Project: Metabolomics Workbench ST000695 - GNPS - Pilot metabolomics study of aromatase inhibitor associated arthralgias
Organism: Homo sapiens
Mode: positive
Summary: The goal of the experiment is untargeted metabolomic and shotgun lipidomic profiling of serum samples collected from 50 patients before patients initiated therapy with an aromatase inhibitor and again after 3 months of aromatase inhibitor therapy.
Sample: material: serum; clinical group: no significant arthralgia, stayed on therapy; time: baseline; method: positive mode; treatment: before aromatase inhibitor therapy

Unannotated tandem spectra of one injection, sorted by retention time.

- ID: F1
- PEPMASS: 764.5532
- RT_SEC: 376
# Peak m/z	rel. int.
184.073	15
579.532	17
623.501	60
764.545	100
$$$$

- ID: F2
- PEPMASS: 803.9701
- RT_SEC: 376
# Peak m/z	rel. int.
184.073	61
185.077	5
621.482	5
745.473	4
758.564	10
782.566	97
783.568	100
784.569	26
$$$$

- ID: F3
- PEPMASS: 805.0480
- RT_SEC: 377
# Peak m/z	rel. int.
125.001	2
146.983	7
184.073	84
185.076	14
186.077	4
367.278	2
599.499	3
621.485	64
622.480	22
622.501	4
745.474	55
746.464	16
746.492	6
758.566	43
759.567	52
760.571	15
782.569	66
783.567	100
784.566	81
785.554	5
785.575	17
785.615	3
786.586	2
$$$$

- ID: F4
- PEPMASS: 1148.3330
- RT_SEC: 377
# Peak m/z	rel. int.
184.071	13
720.557	3
732.547	56
756.547	5
758.537	3
758.569	17
759.563	2
780.546	16
782.562	100
783.571	15
806.573	4
1148.329	22
$$$$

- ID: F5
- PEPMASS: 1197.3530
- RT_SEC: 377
# Peak m/z	rel. int.
184.076	20
621.471	6
758.577	8
782.566	100
782.612	3
783.558	21
783.585	11
783.605	3
784.562	5
793.599	17
794.571	10
795.486	5
795.578	10
795.610	5
796.579	22
804.547	28
805.555	12
806.570	96
807.550	3
807.582	19
820.580	12
828.554	7
829.561	9
832.559	15
854.572	14
1189.311	2
$$$$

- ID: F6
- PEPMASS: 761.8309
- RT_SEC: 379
# Peak m/z	rel. int.
125.000	2
184.074	100
185.076	42
186.078	30
187.080	4
759.127	4
$$$$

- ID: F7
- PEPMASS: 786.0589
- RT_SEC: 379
# Peak m/z	rel. int.
125.000	3
184.073	100
185.077	34
186.077	24
187.083	3
783.046	4
$$$$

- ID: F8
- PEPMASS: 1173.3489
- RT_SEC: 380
# Peak m/z	rel. int.
184.073	7
758.565	20
759.576	4
780.547	2
781.548	3
782.566	100
783.570	12
804.547	5
805.551	3
806.565	17
1173.341	5
$$$$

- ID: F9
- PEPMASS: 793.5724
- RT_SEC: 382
# Peak m/z	rel. int.
184.073	100
185.078	16
186.079	3
580.536	2
621.491	2
758.567	43
759.570	80
760.574	64
761.575	22
780.545	3
782.564	17
783.573	6
784.568	8
785.580	6
786.580	4
$$$$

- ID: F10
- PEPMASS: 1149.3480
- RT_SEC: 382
# Peak m/z	rel. int.
184.073	8
758.568	100
759.569	12
780.546	3
781.555	2
782.568	49
783.571	5
$$$$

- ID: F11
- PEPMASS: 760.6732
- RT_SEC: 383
# Peak m/z	rel. int.
86.098	3
125.001	6
184.073	100
185.076	57
186.078	30
758.131	11
$$$$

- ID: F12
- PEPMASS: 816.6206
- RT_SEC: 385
# Peak m/z	rel. int.
184.073	17
758.567	100
808.580	12
816.613	20
$$$$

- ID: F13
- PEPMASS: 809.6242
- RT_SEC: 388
# Peak m/z	rel. int.
86.098	2
125.000	5
184.073	100
185.076	36
806.984	12
$$$$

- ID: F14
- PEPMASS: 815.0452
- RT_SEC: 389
# Peak m/z	rel. int.
86.098	3
124.999	3
184.073	57
185.075	6
479.336	1
502.302	3
502.324	6
504.349	11
526.327	20
527.332	9
599.485	4
631.524	4
673.921	1
756.550	8
756.563	3
759.570	5
782.546	5
784.549	28
784.599	20
785.553	13
785.586	5
786.599	2
791.598	2
806.550	14
806.574	12
807.569	2
807.599	3
808.597	28
809.326	2
809.598	26
810.581	27
811.579	5
811.599	12
815.054	100
$$$$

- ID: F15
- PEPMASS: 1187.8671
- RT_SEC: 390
# Peak m/z	rel. int.
184.074	18
746.556	2
746.581	3
747.572	5
758.571	41
759.571	20
760.576	4
781.549	2
782.571	29
783.574	16
784.583	82
785.590	36
786.585	8
806.569	15
807.569	11
808.583	100
809.587	50
810.588	8
831.563	3
832.584	4
833.589	4
834.588	3
1187.866	10
$$$$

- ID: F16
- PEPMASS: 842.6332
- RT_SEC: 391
# Peak m/z	rel. int.
184.074	12
784.584	100
842.634	19
$$$$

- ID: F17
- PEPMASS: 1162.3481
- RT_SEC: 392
# Peak m/z	rel. int.
184.074	15
731.602	3
746.570	12
747.569	11
748.570	5
758.563	100
759.574	25
760.572	5
780.550	3
781.554	4
782.567	39
783.569	7
784.582	66
785.587	22
786.588	5
806.556	3
807.558	3
808.583	22
809.580	3
1162.333	4
$$$$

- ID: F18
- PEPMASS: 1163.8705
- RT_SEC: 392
# Peak m/z	rel. int.
184.074	11
758.566	57
759.571	28
760.577	3
784.583	100
785.586	58
786.590	5
$$$$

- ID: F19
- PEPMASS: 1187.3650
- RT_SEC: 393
# Peak m/z	rel. int.
184.073	12
746.570	8
747.566	5
758.567	20
759.572	9
772.580	14
773.581	2
781.546	2
782.569	23
783.569	4
784.582	100
785.586	25
786.587	4
796.586	4
797.586	6
806.565	42
807.567	7
808.581	51
809.586	17
810.581	5
831.570	2
1187.353	16
$$$$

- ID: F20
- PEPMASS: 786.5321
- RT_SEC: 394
# Peak m/z	rel. int.
125.000	4
184.073	100
185.077	49
186.078	21
784.060	10
$$$$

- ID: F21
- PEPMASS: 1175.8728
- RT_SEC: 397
# Peak m/z	rel. int.
184.072	17
731.614	2
758.568	21
759.567	11
766.568	69
767.574	32
768.586	2
782.567	8
783.565	5
784.578	100
785.584	35
786.589	6
796.575	2
808.582	26
809.584	13
1175.855	7
$$$$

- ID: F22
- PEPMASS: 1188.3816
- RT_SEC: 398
# Peak m/z	rel. int.
184.073	10
758.572	6
759.558	2
766.572	14
767.576	9
772.582	7
773.585	5
783.575	3
784.581	100
785.586	20
786.586	5
792.580	3
806.563	4
807.562	4
808.580	49
809.587	11
810.585	7
$$$$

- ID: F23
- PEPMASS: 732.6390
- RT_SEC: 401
# Peak m/z	rel. int.
125.000	3
184.073	100
185.077	21
714.596	5
730.257	3
$$$$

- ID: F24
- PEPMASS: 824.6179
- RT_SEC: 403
# Peak m/z	rel. int.
184.073	20
185.076	2
766.573	66
824.606	100
$$$$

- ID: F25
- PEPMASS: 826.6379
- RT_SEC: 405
# Peak m/z	rel. int.
184.073	15
768.585	100
826.635	24
$$$$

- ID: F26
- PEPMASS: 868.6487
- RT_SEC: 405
# Peak m/z	rel. int.
184.073	10
810.596	100
868.652	18
$$$$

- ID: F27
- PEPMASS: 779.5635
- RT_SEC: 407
# Peak m/z	rel. int.
184.073	7
363.182	1
459.229	1
478.254	1
478.328	8
479.335	1
491.305	1
504.343	10
523.320	1
577.516	4
578.512	1
596.540	2
636.546	1
637.559	1
638.432	1
638.543	2
640.277	1
651.436	4
666.296	1
720.514	3
720.561	1
739.460	2
739.491	1
760.585	19
760.633	1
761.592	4
762.592	2
765.479	1
772.522	1
779.556	100
$$$$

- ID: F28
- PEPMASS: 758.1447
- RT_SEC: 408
# Peak m/z	rel. int.
124.999	2
184.074	100
185.076	4
$$$$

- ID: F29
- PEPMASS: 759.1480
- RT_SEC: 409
# Peak m/z	rel. int.
125.001	2
184.073	100
185.076	12
$$$$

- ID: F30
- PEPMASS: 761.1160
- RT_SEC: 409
# Peak m/z	rel. int.
86.098	4
125.000	8
184.073	100
185.076	15
496.338	2
758.139	4
759.136	4
$$$$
